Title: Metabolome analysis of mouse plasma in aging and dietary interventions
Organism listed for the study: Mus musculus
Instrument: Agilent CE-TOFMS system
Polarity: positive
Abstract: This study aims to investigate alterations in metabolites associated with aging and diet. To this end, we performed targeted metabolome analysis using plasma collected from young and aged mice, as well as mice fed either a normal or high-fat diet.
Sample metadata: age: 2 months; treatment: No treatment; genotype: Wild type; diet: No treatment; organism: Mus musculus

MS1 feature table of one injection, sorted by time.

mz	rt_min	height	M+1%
66.160	15.63	1.2e4	-
162.995	15.63	3.6e3	-
93.053	15.64	3.9e3	-
66.282	15.67	7.1e3	-
116.986	15.67	4.4e3	-
258.210	15.67	3.3e3	-
65.869	15.68	1.0e4	-
68.020	15.69	4.0e3	-
66.757	15.69	3.7e3	-
64.891	15.70	2.2e3	-
165.015	15.74	2.5e3	-
65.902	15.75	1.0e4	-
66.408	15.75	5.7e3	-
266.199	15.75	3.4e3	-
64.020	15.75	2.9e3	-
86.098	15.75	2.6e3	-
65.930	15.78	9.7e3	-
68.076	15.81	2.6e3	-
67.181	15.82	3.2e3	-
107.069	15.83	3.6e3	-
66.738	15.84	3.9e3	-
93.054	15.84	3.9e3	-
67.271	15.84	2.7e3	-
272.188	15.84	2.3e3	-
66.643	15.85	4.4e3	-
51.106	15.85	2.2e3	-
130.086	15.87	6.9e3	-
118.087	15.87	2.6e3	-
66.160	15.88	1.2e4	-
101.009	15.89	3.1e3	-
66.710	15.90	4.1e3	-
266.199	15.92	4.5e3	-
93.050	15.92	4.4e3	-
86.098	15.92	3.8e3	-
154.085	15.92	2.2e3	-
66.230	15.93	8.1e3	-
68.080	15.93	2.5e3	-
201.112	15.94	2.5e3	-
443.334	15.99	4.8e3	-
83.149	16.03	2.5e3	-
